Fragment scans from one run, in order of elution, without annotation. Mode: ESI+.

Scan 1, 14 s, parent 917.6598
<x>121.026 126.056 133.063 138.054 139.056 144.064 163.058 167.031 168.065 169.049 170.042 179.035 186.077 196.057 198.051 204.087 205.086 206.093 220.097 274.092 275.096 292.102 336.145 366.141 387.150 423.178 528.194 657.242</x>
<RelativeIntensity>13 20 11 45 14 8 8 11 61 8 9 11 37 10 8 100 10 9 8 51 7 14 9 52 10 8 12 9</RelativeIntensity>

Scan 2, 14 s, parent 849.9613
<x>85.026 98.058 121.028 126.055 133.060 138.056 140.057 144.065 156.073 163.060 167.026 168.066 170.071 186.074 197.047 204.087 205.085 207.049 274.093 290.074 292.098 323.012 366.141 367.149 407.171 528.187 587.657 750.247</x>
<RelativeIntensity>7 8 8 30 10 64 9 10 7 7 9 39 7 13 7 100 13 7 31 9 18 7 37 8 8 11 7 8</RelativeIntensity>

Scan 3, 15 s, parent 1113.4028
<x>106.098 124.041 138.055 145.047 163.064 168.065 169.069 186.077 191.076 204.086 205.090 253.026 274.088 292.105 350.149 366.139 367.145 407.167 423.032 447.169 512.198 527.150 529.186 553.222 719.764 731.241 880.987 1069.402</x>
<RelativeIntensity>11 12 57 14 13 39 16 47 12 100 28 12 30 22 13 73 18 27 12 13 13 14 12 22 12 14 11 11</RelativeIntensity>

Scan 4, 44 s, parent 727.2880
<x>121.028 126.054 138.053 150.055 167.034 168.063 173.092 179.032 186.075 197.044 198.050 204.086 214.073 215.055 232.080 256.082 274.091 275.093 292.101 300.118 318.128 366.140 371.193 389.200 399.187 417.197 495.180 506.242</x>
<RelativeIntensity>13 12 10 7 28 9 20 8 12 21 8 33 9 11 10 13 100 19 28 15 9 9 9 8 13 18 8 36</RelativeIntensity>

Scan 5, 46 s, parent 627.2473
<x>121.028 126.055 138.054 144.064 150.055 151.060 167.033 168.067 179.035 186.075 189.087 196.058 197.044 204.086 205.091 214.072 215.054 232.083 256.082 274.091 275.093 288.153 292.100 293.107 306.166 348.103 624.040 625.026</x>
<RelativeIntensity>25 19 15 16 8 30 30 17 19 25 29 16 27 41 9 15 22 8 10 100 10 10 36 9 22 13 14 9</RelativeIntensity>

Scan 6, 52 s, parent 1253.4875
<x>126.054 138.053 144.063 168.064 172.073 186.076 187.083 189.087 204.085 205.090 215.055 274.091 292.103 306.165 348.105 366.138 460.155 495.181 496.178 509.243 510.246 570.220 657.239 674.251 800.336 801.329 948.337 1253.484</x>
<RelativeIntensity>22 17 13 21 10 32 8 16 100 13 10 73 39 21 17 28 11 43 17 27 15 8 13 9 14 9 13 12</RelativeIntensity>

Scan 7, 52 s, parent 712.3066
<x>121.028 126.055 138.053 167.033 168.066 172.062 175.118 178.051 179.032 182.045 184.060 186.076 196.061 197.044 204.087 214.070 215.054 256.081 259.142 274.091 275.093 292.103 324.138 476.282 477.284 478.248 679.360 680.362</x>
<RelativeIntensity>15 11 16 38 9 10 13 11 22 8 9 14 14 30 22 15 11 22 13 100 10 28 8 44 13 9 68 26</RelativeIntensity>

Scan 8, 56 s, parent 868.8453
<x>121.029 138.054 166.049 167.035 179.034 186.075 196.060 197.045 199.106 204.085 214.068 215.055 217.116 250.115 256.082 274.091 275.094 292.101 293.108 369.175 537.230 555.239 556.246 573.249 574.252 603.296 789.365 790.366</x>
<RelativeIntensity>7 9 6 29 9 11 10 26 6 22 8 11 13 7 13 100 10 38 10 7 7 25 6 26 9 17 31 10</RelativeIntensity>

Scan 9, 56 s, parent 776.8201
<x>121.028 126.055 138.052 144.064 167.033 168.064 182.040 184.061 186.080 187.077 189.122 196.063 197.043 204.086 214.070 229.116 232.083 256.080 274.091 275.097 292.101 399.187 417.196 480.243 498.257 516.265 605.313 606.317</x>
<RelativeIntensity>14 10 13 10 28 11 11 14 16 12 11 14 15 44 16 21 14 9 100 14 36 20 28 9 10 16 30 13</RelativeIntensity>

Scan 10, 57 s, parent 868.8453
<x>121.027 138.055 151.040 167.035 168.063 179.032 186.077 197.046 204.086 215.055 217.118 256.082 274.091 275.095 292.101 318.168 366.142 369.177 385.172 387.182 537.233 555.241 556.247 573.251 574.253 603.299 789.361 790.365</x>
<RelativeIntensity>10 9 11 18 9 12 11 20 17 9 14 13 100 13 31 7 11 8 8 8 9 18 11 17 10 16 23 12</RelativeIntensity>

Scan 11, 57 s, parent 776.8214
<x>121.031 126.053 138.055 167.034 168.068 179.034 186.076 189.123 197.047 201.122 204.088 214.075 215.052 229.118 232.080 256.079 274.092 275.098 288.157 292.102 316.148 366.139 399.188 417.196 498.253 516.267 605.313 606.322</x>
<RelativeIntensity>11 7 23 23 13 9 14 8 34 8 42 15 9 10 7 13 100 12 7 17 8 11 19 11 18 22 29 18</RelativeIntensity>

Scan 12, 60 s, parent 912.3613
<x>121.026 138.055 167.033 179.034 186.076 197.043 199.110 204.087 214.068 215.056 217.118 232.080 256.081 274.091 275.094 292.103 293.110 366.142 387.187 495.182 603.296 604.300 624.265 642.275 660.281 661.290 876.395 877.397</x>
<RelativeIntensity>5 7 15 9 9 17 5 16 7 6 13 5 15 100 14 31 5 5 5 6 10 5 5 12 19 6 24 14</RelativeIntensity>

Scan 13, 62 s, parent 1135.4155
<x>96.043 126.053 138.056 139.056 144.068 145.054 167.032 168.065 179.033 186.076 197.048 204.085 205.089 256.081 274.092 275.094 292.101 366.065 366.139 367.140 435.213 528.191 605.312 657.232 658.232 852.297 857.317 1078.436</x>
<RelativeIntensity>10 12 24 13 8 8 18 48 14 18 12 100 11 9 93 8 44 9 79 20 10 14 11 26 13 10 16 9</RelativeIntensity>

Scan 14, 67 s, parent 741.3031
<x>126.058 138.055 167.032 178.049 179.036 186.077 197.040 198.048 201.123 204.084 229.117 232.080 256.083 274.027 274.091 275.096 288.150 292.104 302.134 306.170 316.150 366.140 399.185 417.196 498.258 534.279 535.279 737.351</x>
<RelativeIntensity>13 37 27 12 27 27 20 11 24 46 19 11 27 11 100 17 11 34 11 25 15 20 14 19 12 43 19 15</RelativeIntensity>

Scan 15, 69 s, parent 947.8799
<x>126.053 130.040 138.053 167.034 179.034 184.056 186.073 197.045 204.086 206.091 214.072 215.056 217.121 232.085 256.081 274.091 275.098 292.104 293.102 327.134 366.137 417.203 685.324 713.316 714.303 731.256 731.322 732.326</x>
<RelativeIntensity>16 6 13 27 19 7 9 15 54 7 16 12 12 6 11 100 9 26 9 6 20 8 6 10 7 7 16 11</RelativeIntensity>

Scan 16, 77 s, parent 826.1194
<x>123.045 126.054 144.059 144.077 146.060 147.064 159.096 168.066 170.065 188.070 189.075 204.087 205.095 278.078 366.108 422.067 446.495 456.006 477.974 502.221 504.101 511.127 516.155 621.851 622.025 623.030 624.035 655.122</x>
<RelativeIntensity>2 2 2 2 3 2 2 2 2 39 6 5 13 2 2 2 2 2 2 2 2 2 2 2 100 7 3 2</RelativeIntensity>

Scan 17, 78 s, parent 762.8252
<x>120.044 126.057 138.055 150.058 167.033 173.090 179.033 186.075 196.059 197.045 204.087 214.070 215.055 256.074 274.093 275.090 276.092 292.102 371.166 377.202 388.144 389.192 416.209 432.238 442.230 460.238 496.178 577.315</x>
<RelativeIntensity>14 13 16 15 15 13 13 16 18 18 32 26 13 12 100 13 17 32 16 15 15 15 11 16 23 15 12 22</RelativeIntensity>

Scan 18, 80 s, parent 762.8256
<x>126.052 138.053 167.034 168.062 172.062 179.035 189.116 196.058 197.047 198.050 204.086 205.088 214.074 232.085 256.081 274.093 275.094 290.142 292.105 361.178 371.186 388.151 424.217 442.229 460.242 461.240 577.319 578.314</x>
<RelativeIntensity>19 19 41 14 18 22 16 27 19 28 28 12 25 18 33 100 28 14 36 12 15 19 13 27 26 14 44 35</RelativeIntensity>

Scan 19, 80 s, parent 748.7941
<x>138.036 161.090 167.034 178.050 179.031 182.047 186.076 197.042 198.042 199.050 204.083 205.086 214.068 215.053 230.119 256.081 274.093 292.107 293.112 300.120 316.098 316.179 317.106 334.110 371.194 417.195 506.246 537.187</x>
<RelativeIntensity>11 15 24 10 22 12 26 30 14 14 21 13 12 11 13 10 100 11 14 19 42 10 18 23 10 19 17 13</RelativeIntensity>

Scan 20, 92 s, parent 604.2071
<x>106.063 118.062 130.068 134.059 147.090 151.087 160.044 174.058 175.087 189.068 191.087 202.056 204.086 209.091 216.079 261.106 262.094 278.131 279.117 290.085 306.127 307.111 308.117 309.108 324.137 325.137 333.086 368.126</x>
<RelativeIntensity>46 10 12 12 19 17 39 55 28 27 20 10 9 16 16 13 12 18 32 10 15 64 17 12 100 25 10 20</RelativeIntensity>

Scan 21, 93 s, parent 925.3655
<x>151.085 160.042 174.057 175.086 186.076 189.073 189.083 191.085 204.086 229.115 274.091 275.096 279.118 292.100 306.165 307.112 308.113 324.136 325.137 366.139 368.126 369.131 399.190 495.180 498.244 534.276 535.279 657.234</x>
<RelativeIntensity>9 8 11 17 11 8 10 10 25 10 35 9 10 22 12 40 9 100 21 8 33 8 8 18 8 57 11 8</RelativeIntensity>

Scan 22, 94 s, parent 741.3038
<x>121.027 126.054 138.055 167.034 179.032 186.075 189.087 196.059 197.044 201.123 204.085 214.071 215.055 219.133 229.117 232.082 256.081 274.091 275.094 292.102 306.165 316.147 399.185 417.197 498.255 516.265 534.276 535.278</x>
<RelativeIntensity>10 9 7 28 10 11 20 9 26 13 22 7 11 8 18 6 11 100 13 25 18 9 12 8 10 9 44 13</RelativeIntensity>

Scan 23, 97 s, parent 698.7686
<x>121.027 126.055 138.055 167.033 168.065 179.034 184.057 185.091 186.074 196.061 197.045 203.103 204.086 214.070 215.053 232.082 238.072 247.110 256.082 274.092 275.094 292.101 316.132 334.143 446.258 449.206 495.185 657.232</x>
<RelativeIntensity>13 16 13 32 11 14 10 17 22 12 31 15 35 9 10 10 9 22 16 100 16 25 27 10 11 16 8 8</RelativeIntensity>

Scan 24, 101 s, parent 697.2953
<x>121.027 126.055 138.054 166.049 167.034 168.065 179.034 185.091 186.076 196.059 197.044 203.102 204.086 214.071 215.055 219.133 228.132 232.082 247.111 256.081 274.091 275.093 292.101 316.131 366.138 428.249 446.259 449.205</x>
<RelativeIntensity>13 13 8 7 22 8 11 8 13 7 25 7 21 14 7 8 10 8 15 11 100 14 29 18 8 8 12 17</RelativeIntensity>

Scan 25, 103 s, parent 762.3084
<x>126.054 138.054 144.066 151.036 167.034 168.067 179.033 180.040 186.077 187.109 189.083 196.061 197.046 201.123 204.084 217.120 219.133 256.080 274.092 275.096 292.102 316.102 317.105 339.166 366.137 395.193 534.271 575.300</x>
<RelativeIntensity>19 16 17 15 30 22 28 14 22 13 16 22 30 19 47 21 14 29 100 30 45 22 16 16 16 15 19 30</RelativeIntensity>

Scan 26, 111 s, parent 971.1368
<x>100.112 106.065 107.068 114.000 144.102 160.042 161.044 164.053 174.054 175.058 191.082 192.047 193.051 204.087 211.071 218.028 274.091 289.099 305.095 333.089 350.116 351.117 352.114 540.001 622.029 623.032 624.032</x>
<RelativeIntensity>1 24 2 1 1 16 2 2 15 2 3 20 3 1 3 1 1 1 2 5 32 5 3 1 100 13 2</RelativeIntensity>

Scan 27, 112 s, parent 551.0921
<x>106.065 107.067 114.037 146.060 160.042 173.071 174.054 191.081 192.083 201.065 210.058 213.066 215.081 238.051 241.059 244.129 249.068 259.070 267.080 277.063 278.050 287.083 294.089 295.073 312.100 313.104 333.089 334.092</x>
<RelativeIntensity>100 9 8 18 59 18 16 48 13 35 8 14 9 19 11 14 38 40 20 30 24 10 10 28 84 10 99 17</RelativeIntensity>

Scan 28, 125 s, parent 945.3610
<x>114.038 126.019 160.042 161.045 162.038 191.081 192.084 199.148 319.244 337.253 338.257 350.116 351.118 352.117 352.161 460.253 462.266 463.269 464.263 478.265 480.275 481.279 482.274 498.287 499.288 500.289 516.298 865.399</x>
<RelativeIntensity>4 4 100 7 4 11 2 2 2 10 4 45 10 3 2 2 41 10 2 4 18 7 3 12 4 2 4 2</RelativeIntensity>

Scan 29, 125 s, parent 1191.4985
<x>337.251 338.256 460.251 462.267 463.270 464.266 478.261 479.266 480.277 481.280 482.278 496.271 498.288 499.290 500.288 514.282 516.297 517.300 995.564 1013.575 1014.579 1015.580 1031.587 1032.591 1033.587 1093.535 1111.545 1112.550</x>
<RelativeIntensity>11 3 4 100 29 7 7 3 75 20 4 3 65 19 5 4 13 4 3 11 7 3 10 7 3 3 8 5</RelativeIntensity>

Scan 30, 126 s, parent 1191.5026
<x>126.021 208.067 319.241 337.253 338.256 462.267 463.270 464.266 465.267 480.278 481.280 482.279 498.287 499.291 500.286 516.297 517.300 995.567 1013.575 1014.582 1015.579 1031.587 1032.591 1033.589 1093.530 1111.542 1112.545 1113.546</x>
<RelativeIntensity>2 2 2 14 4 100 31 9 2 79 21 7 59 17 4 15 5 3 13 7 3 12 6 3 3 8 3 3</RelativeIntensity>

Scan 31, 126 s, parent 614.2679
<x>126.021 159.116 185.132 199.146 208.063 209.130 213.163 227.142 227.179 229.160 241.159 241.197 262.107 319.241 320.245 337.252 338.255 339.256 352.158 462.266 463.206 463.270 464.269 480.276 481.278 482.277 498.288 499.290</x>
<RelativeIntensity>11 4 3 5 10 8 6 9 4 3 3 3 2 14 2 41 11 2 5 100 3 32 13 17 6 2 4 3</RelativeIntensity>

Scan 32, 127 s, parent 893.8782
<x>126.022 147.078 161.090 208.061 209.131 227.142 299.125 299.147 319.244 333.220 337.253 338.255 351.231 356.270 376.175 462.266 463.273 464.266 465.272 476.250 480.205 480.277 481.278 495.240 498.293 499.295 500.295 512.265</x>
<RelativeIntensity>17 5 6 7 5 9 7 6 7 10 37 7 6 5 7 100 35 13 9 22 6 52 16 6 16 9 6 5</RelativeIntensity>

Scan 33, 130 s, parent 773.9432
<x>126.021 128.018 147.116 159.116 161.132 173.130 199.148 208.063 213.163 302.142 314.141 319.241 320.243 337.251 338.255 355.262 356.264 373.271 450.267 462.267 463.269 464.269 478.260 480.277 481.280 482.277 498.287 499.290</x>
<RelativeIntensity>49 3 3 5 6 2 2 4 2 2 2 7 2 25 7 17 5 2 3 55 17 4 3 100 28 7 10 3</RelativeIntensity>

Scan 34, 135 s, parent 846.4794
<x>126.020 159.118 208.062 209.132 211.113 213.163 227.141 227.178 229.155 267.174 268.178 285.183 313.180 319.242 320.245 331.190 332.189 337.252 338.256 354.164 462.266 463.270 464.271 480.275 481.279 482.274 498.286 516.298</x>
<RelativeIntensity>6 2 4 4 3 2 6 3 2 11 2 4 3 6 2 7 3 25 6 2 100 31 10 29 9 3 8 2</RelativeIntensity>

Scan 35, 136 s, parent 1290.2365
<x>126.017 213.159 337.250 338.254 462.266 463.270 464.271 466.255 475.170 480.277 481.280 482.279 498.215 498.288 499.291 500.294 516.295 517.300 518.302 538.282 1013.562 1014.578 1015.581 1031.586 1032.445 1032.594 1033.597 1034.592</x>
<RelativeIntensity>2 3 19 5 100 26 5 2 2 74 22 7 6 65 27 9 40 12 4 6 3 3 2 39 2 25 8 4</RelativeIntensity>

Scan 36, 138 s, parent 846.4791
<x>126.021 174.091 197.083 208.060 211.115 213.161 229.124 255.172 267.172 268.174 285.181 313.179 319.237 320.252 331.193 337.251 338.259 462.265 463.269 464.275 478.263 479.256 480.277 481.278 482.266 498.288 516.189 516.295</x>
<RelativeIntensity>7 5 3 4 3 4 3 4 10 4 3 4 6 3 9 22 5 100 23 7 3 3 27 10 4 11 3 5</RelativeIntensity>

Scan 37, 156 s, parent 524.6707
<x>106.065 114.037 146.060 160.042 161.045 162.040 163.086 165.091 173.071 189.067 191.081 201.065 203.080 208.108 213.066 217.063 248.101 251.117 259.070 260.076 279.113 287.085 333.090 334.095 336.133 381.153 411.290 413.301</x>
<RelativeIntensity>63 42 9 100 8 4 11 7 20 5 9 34 5 8 11 11 5 5 27 5 5 6 40 9 6 5 10 6</RelativeIntensity>

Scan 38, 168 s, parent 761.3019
<x>95.089 98.056 113.020 125.000 145.049 148.085 160.040 184.073 185.075 186.076 187.130 224.103 241.132 252.222 286.131 299.078 299.138 300.142 300.213 333.151 408.172 458.150 475.168 476.174 477.187 583.256 584.271 758.544</x>
<RelativeIntensity>2 1 2 1 2 2 1 100 9 2 1 2 3 1 2 2 58 13 3 1 1 2 32 4 3 1 1 2</RelativeIntensity>

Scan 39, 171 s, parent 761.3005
<x>125.000 184.073 185.077 224.107 241.134 242.139 283.142 286.130 287.140 299.138 300.142 301.146 457.157 475.171 476.173 477.176 758.574</x>
<RelativeIntensity>2 41 3 1 4 2 1 1 2 100 19 3 3 49 14 3 1</RelativeIntensity>

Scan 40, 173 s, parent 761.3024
<x>95.085 98.986 124.994 184.073 185.076 229.190 241.135 286.128 287.138 299.139 300.142 301.149 457.158 458.164 459.149 475.107 475.170 476.175 477.170 478.184 478.329 505.299 580.938 590.142 758.586 759.282 759.573 761.293</x>
<RelativeIntensity>1 2 3 100 6 1 2 2 2 59 12 3 2 1 1 2 35 12 2 2 1 1 1 1 2 2 1 2</RelativeIntensity>

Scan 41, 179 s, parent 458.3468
<x>85.025 86.034 91.057 109.098 121.102 136.117 144.065 144.100 159.112 162.111 187.148 189.161 195.170 197.183 215.144 233.226 251.236 252.243 255.145 279.224 315.203 315.255 316.248 353.267 381.261 395.300 399.267 458.341</x>
<RelativeIntensity>22 15 11 14 9 13 15 20 11 10 17 12 14 11 11 16 17 11 14 13 10 27 10 18 10 10 10 100</RelativeIntensity>

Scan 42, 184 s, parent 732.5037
<x>95.084 104.107 121.100 123.118 184.073 185.075 214.983 252.269 258.149 264.269 265.251 270.281 282.278 283.281 300.289 301.294 318.207 318.300 319.303 320.307 438.199 468.303</x>
<RelativeIntensity>1 2 1 1 17 3 1 2 1 3 3 2 18 3 23 8 1 100 22 4 1 1</RelativeIntensity>

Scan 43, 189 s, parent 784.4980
<x>85.028 86.032 86.098 121.101 125.002 139.111 144.103 146.981 157.048 184.073 185.077 191.177 209.187 293.212 299.140 311.221 312.222 318.302 368.280 370.061 370.294 371.298 372.298 437.193 468.308 606.307 608.311 611.244</x>
<RelativeIntensity>9 1 1 2 2 2 3 2 2 45 3 2 1 1 2 8 2 2 2 1 100 23 4 2 3 2 2 1</RelativeIntensity>

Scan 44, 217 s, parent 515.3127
<x>86.096 104.106 105.109 109.104 146.981 164.992 176.992 184.073 216.977 240.101 313.273 314.277 415.221 459.247 460.251 478.331 515.309</x>
<RelativeIntensity>3 35 1 1 27 2 2 2 2 2 25 4 4 100 11 4 2</RelativeIntensity>

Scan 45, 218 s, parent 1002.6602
<x>104.106 105.110 146.980 184.073 185.077 313.272 459.138 459.173 459.249 460.251 461.250 478.329 479.335 496.339 497.341 498.346 508.335 509.341 510.357 518.176 518.320 519.325 520.327 599.441 991.669 992.674 993.669 994.691</x>
<RelativeIntensity>36 3 1 38 3 2 1 2 24 6 2 4 1 100 26 6 4 1 5 1 63 23 4 2 19 8 3 1</RelativeIntensity>

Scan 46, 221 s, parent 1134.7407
<x>104.106 184.073 185.075 258.111 313.271 459.244 478.327 479.335 496.339 497.342 498.345 518.321 519.313</x>
<RelativeIntensity>13 30 3 2 1 2 7 1 100 25 5 4 1</RelativeIntensity>

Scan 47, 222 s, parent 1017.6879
<x>86.095 104.106 105.110 146.981 184.073 185.074 186.076 198.089 459.247 460.249 461.252 478.326 479.334 496.339 497.343 498.346 504.345 510.352 518.320 519.324 520.329 522.239 522.353 523.357 524.362 1014.656 1015.652 1017.686</x>
<RelativeIntensity>2 22 2 2 100 5 2 2 10 5 2 5 3 69 14 4 4 2 23 11 4 2 47 13 2 3 2 15</RelativeIntensity>

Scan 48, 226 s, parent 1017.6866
<x>104.107 105.109 146.982 184.073 185.077 258.112 438.297 459.244 478.329 479.331 496.339 497.252 497.343 498.346 504.346 505.340 510.357 518.323 519.324 520.327 522.355 523.357 524.359 536.360 537.370 544.335 599.445 1017.686</x>
<RelativeIntensity>40 3 2 86 9 2 2 4 8 2 100 3 26 5 7 3 2 9 3 2 98 25 4 3 2 5 2 27</RelativeIntensity>

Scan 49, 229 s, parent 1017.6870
<x>104.106 105.111 184.073 185.077 186.080 258.110 313.280 478.271 478.327 479.335 485.264 496.339 497.343 498.345 504.349 505.345 510.351 511.348 518.317 522.256 522.355 523.358 524.360 536.324 536.375 544.336 545.343 1017.687</x>
<RelativeIntensity>47 4 68 6 3 8 2 2 6 3 3 93 33 4 6 4 3 2 5 2 100 30 5 2 3 6 4 19</RelativeIntensity>

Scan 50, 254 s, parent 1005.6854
<x>104.105 104.128 105.069 105.110 184.073 185.075 258.114 313.270 341.274 341.305 414.294 480.256 482.317 487.251 487.286 506.359 522.353 524.292 524.370 525.248 525.373 526.287 526.374 544.308 546.351 547.355 664.601 722.577</x>
<RelativeIntensity>13 3 3 2 75 5 3 2 3 11 3 2 5 3 3 8 3 5 100 2 27 3 4 2 6 4 3 2</RelativeIntensity>

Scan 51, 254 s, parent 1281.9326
<x>104.107 105.099 110.050 124.998 146.981 184.073 185.076 193.188 341.310 487.278 496.345 506.364 524.251 524.369 525.373 526.382 539.393 546.349 631.292 648.281 758.567 759.582 760.579 761.586 772.591 780.543 788.397 1281.931</x>
<RelativeIntensity>4 3 2 3 4 100 5 3 3 6 3 5 2 24 6 3 2 12 2 4 24 14 6 4 3 3 3 11</RelativeIntensity>

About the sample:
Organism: Mus musculus
Mass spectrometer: impact
Study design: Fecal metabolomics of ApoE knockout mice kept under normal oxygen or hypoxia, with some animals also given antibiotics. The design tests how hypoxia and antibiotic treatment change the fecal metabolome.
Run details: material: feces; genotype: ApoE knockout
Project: ApoE-Knockout Mice Hypoxia Antibiotics
